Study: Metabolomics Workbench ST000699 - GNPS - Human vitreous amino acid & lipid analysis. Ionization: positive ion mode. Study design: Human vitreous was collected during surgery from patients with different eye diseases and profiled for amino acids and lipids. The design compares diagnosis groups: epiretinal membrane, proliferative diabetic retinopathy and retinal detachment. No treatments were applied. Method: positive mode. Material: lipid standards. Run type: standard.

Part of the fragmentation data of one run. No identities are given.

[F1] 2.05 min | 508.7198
88.1134  14, 184.0740  26, 230.2469  7, 379.1687  28, 491.2922  100

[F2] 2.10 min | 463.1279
200.9725  28, 222.9639  30, 223.0612  66, 225.0361  30, 278.9044  28, 281.0512  100, 296.8781  27, 296.9449  34, 297.0803  59, 298.9563  54, 299.0097  34, 341.0163  31, 342.0234  39, 355.0715  75, 356.9017  27, 358.8639  73, 358.9483  54, 371.1024  33, 380.9637  94, 402.9041  68, 430.0844  41, 446.1234  78

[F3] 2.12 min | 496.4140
89.0632  8, 133.0844  43, 177.1094  25, 184.0697  4, 283.1756  100, 375.9314  21, 377.0692  5, 479.4041  12, 479.4597  24, 496.4080  78

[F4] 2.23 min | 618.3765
88.1132  26, 177.0540  2, 497.9603  15, 531.2759  2, 547.2877  1, 618.3752  100

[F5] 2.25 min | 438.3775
89.0607  16, 133.0874  30, 177.1169  4, 204.9412  3, 239.1477  95, 255.9797  5, 256.9652  4, 257.9674  14, 272.0162  4, 274.9843  4, 275.9737  4, 333.9224  4, 377.9996  4, 378.0559  3, 379.2285  3, 394.0178  4, 397.2123  4, 397.2888  7, 397.2992  9, 421.2727  4, 421.3542  57, 438.3810  100

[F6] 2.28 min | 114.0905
55.0545  4, 69.0720  10, 79.0556  15, 96.0820  7, 114.0920  100

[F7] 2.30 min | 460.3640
57.0729  8, 69.0475  3, 71.0482  5, 81.0728  5, 89.0611  3, 99.0818  7, 127.1094  12, 155.1435  8, 243.1581  5, 257.9591  3, 271.1879  64, 299.1891  6, 299.2226  100, 327.2526  54, 339.9662  3, 355.2442  2, 355.2849  35, 363.3016  2, 460.3633  75

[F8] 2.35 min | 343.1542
67.0761  11, 77.0360  9, 98.9759  12, 105.0323  12, 105.0409  7, 116.9895  15, 163.0802  61, 163.0920  22, 180.0000  14, 180.9826  28, 194.9276  10, 212.9396  25, 241.9863  21, 241.9950  27, 278.9684  23, 282.2772  67, 282.9712  23, 282.9866  56, 302.1395  6, 308.1984  24, 308.2581  66, 326.2652  100

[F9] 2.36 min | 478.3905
88.1133  100, 181.1236  2, 207.0332  2, 281.0479  5, 371.0980  5, 401.2176  2

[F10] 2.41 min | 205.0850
63.9315  13, 78.9559  12, 98.9764  2, 103.0073  11, 105.0352  2, 113.9489  4, 119.9792  31, 121.0148  7, 122.9430  38, 127.9498  10, 140.9625  11, 145.0094  30, 145.0405  2, 145.0502  2, 150.9516  11, 154.9829  4, 163.0147  3, 163.0698  9, 163.9684  100, 178.9612  3, 181.9769  8, 186.8930  1

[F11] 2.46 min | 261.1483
88.1133  3, 98.9756  100, 99.9784  28, 116.9893  8, 140.0013  15, 141.0059  16, 141.0378  4, 158.9973  23, 159.0138  5, 159.0326  19, 159.9999  24, 160.0367  10, 177.0040  14, 177.0428  4, 178.0123  12, 178.0416  7, 201.0274  16, 201.0634  4, 201.0961  6, 220.0567  9, 226.1514  5, 242.9843  4

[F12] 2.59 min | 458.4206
59.0624  2, 88.0763  6, 88.1133  100, 173.0371  7, 257.9675  5, 269.1981  3, 286.1694  3, 297.2038  3, 315.1859  3, 371.9984  3, 398.2924  12, 416.3047  5, 431.4014  5, 441.3242  10, 458.4144  51

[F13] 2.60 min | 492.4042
102.1287  100, 251.0489  13, 307.1100  14, 307.1294  2, 329.2545  2, 340.9799  1, 363.1735  49, 369.0121  6, 397.0920  1, 419.2356  32, 475.2014  3, 475.2967  51, 492.4031  30

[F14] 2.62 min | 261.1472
98.9760  100, 99.9796  28, 100.9613  3, 116.9882  8, 130.9269  3, 140.0011  21, 141.0072  14, 141.0408  7, 158.0173  5, 158.9974  24, 159.0322  7, 160.0025  33, 160.0365  17, 177.0066  7, 178.0135  8, 178.0483  6, 180.9777  5, 200.0214  4, 201.0282  15, 201.0634  8, 219.0654  3, 220.0552  8

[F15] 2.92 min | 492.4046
60.0839  2, 102.1285  100, 251.0468  10, 307.1080  17, 325.2121  2, 363.1732  42, 369.0074  3, 383.0258  1, 383.0530  2, 399.0516  1, 411.0944  3, 419.2333  26, 429.1120  2, 457.1794  2, 475.1904  4, 475.2954  43, 492.4032  29

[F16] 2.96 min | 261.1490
98.9757  100, 99.9795  27, 116.9862  9, 139.0154  5, 140.0008  19, 140.9637  4, 141.0042  14, 142.0345  4, 158.9959  26, 159.0312  17, 159.9994  23, 160.0344  10, 177.0054  6, 178.0102  5, 200.0197  7, 200.0605  4, 200.9729  6, 201.0260  12, 201.0647  10, 219.0545  4, 220.0562  8, 244.1086  4

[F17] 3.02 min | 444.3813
59.0631  67, 102.1291  4, 185.1223  1, 310.2116  3, 315.1856  6, 358.0165  2, 427.3178  14, 427.3695  4, 444.3790  100

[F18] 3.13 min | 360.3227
77.0394  1, 105.0334  15, 154.9312  1, 163.0749  84, 172.9443  2, 174.9743  1, 196.9469  1, 199.1308  1, 214.9529  13, 232.9622  3, 240.9875  4, 255.9830  2, 258.9612  4, 258.9944  3, 275.0123  2, 276.9659  2, 277.9571  2, 300.0259  1, 343.0963  4, 343.1539  14, 343.2409  3, 360.3233  100

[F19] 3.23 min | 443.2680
112.9926  2, 191.0194  1, 254.9532  2, 296.9467  1, 308.2655  2, 309.2096  100, 311.3795  1, 327.2198  32, 339.0059  6, 341.2373  1, 345.2334  3, 357.0230  3, 383.2423  13, 443.2673  84

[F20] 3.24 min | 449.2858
59.0626  100, 104.9933  13, 137.0231  3, 315.2307  20, 367.2808  99, 375.2386  11, 389.2647  44, 449.2852  31

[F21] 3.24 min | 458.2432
157.9720  2, 187.9935  4, 205.9992  18, 324.1903  60, 327.2904  22, 338.9651  5, 342.1917  4, 342.2040  8, 380.2061  5, 398.1986  3, 398.2251  12, 398.3015  11, 440.2320  14, 458.2422  100

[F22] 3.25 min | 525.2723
116.1064  1, 213.0045  7, 367.2804  5, 391.2113  30, 405.2192  8, 409.2153  3, 420.9980  3, 451.2209  6, 465.2486  100, 483.2502  6, 525.2685  43

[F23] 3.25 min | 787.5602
191.0175  2, 285.1611  2, 309.2092  25, 327.2202  17, 383.2484  13, 397.2946  12, 397.3176  2, 401.2593  3, 415.3046  3, 443.2696  90, 461.2775  7, 635.4695  6, 635.4933  2, 653.5028  23, 695.4025  3, 725.1857  2, 727.5029  13, 727.5392  42, 787.5590  100

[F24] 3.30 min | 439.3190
89.0614  2, 149.0239  3, 173.0414  4, 174.0443  2, 214.9555  14, 230.8960  2, 232.9655  2, 239.1500  10, 240.1526  5, 256.9647  11, 258.9476  2, 274.8990  2, 274.9738  5, 286.1688  2, 318.9556  3, 324.1778  2, 379.0643  2, 398.2333  2, 398.2983  20, 416.3033  2, 422.3529  5, 439.3176  100

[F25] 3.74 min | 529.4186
59.0626  37, 139.0960  2, 139.1219  37, 365.0192  8, 413.2657  39, 467.2647  7, 529.4176  100

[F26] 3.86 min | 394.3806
59.0628  100, 89.0593  12, 133.0850  7, 149.0229  54, 150.0260  80, 151.0277  96, 152.0305  34, 167.0332  8, 168.0359  13, 169.0388  11, 195.1206  44, 229.9302  8, 264.1539  8, 273.9463  8, 280.1724  6, 281.1716  8, 289.9912  16, 297.2425  7, 335.1203  9, 359.2935  10, 377.2781  8, 377.3250  41

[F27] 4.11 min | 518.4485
57.0728  4, 127.1113  8, 128.1159  5, 155.1431  4, 156.1482  3, 327.2538  22, 328.2562  39, 329.2600  55, 355.2833  25, 356.2886  63, 357.2280  13, 357.2909  100, 385.2541  2, 399.2751  6, 421.3537  4, 438.3826  4, 458.2861  5, 483.3271  3, 501.3632  2

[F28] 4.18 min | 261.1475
71.9530  3, 98.9757  100, 99.9815  33, 114.0629  2, 116.9875  6, 117.9872  4, 119.0843  4, 140.0001  8, 140.9623  2, 141.0075  20, 158.9944  34, 159.0301  16, 159.0479  4, 160.0019  38, 160.0311  6, 177.0017  7, 177.0083  7, 201.0242  19, 201.0603  5, 201.0723  12

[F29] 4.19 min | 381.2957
172.9436  30, 190.9581  6, 214.9558  9, 215.0034  9, 216.9344  9, 258.9805  17, 260.9625  54, 276.9836  14, 298.9527  20, 298.9714  4, 381.3004  100

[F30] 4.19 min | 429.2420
59.0635  1, 324.9938  19, 429.2440  100
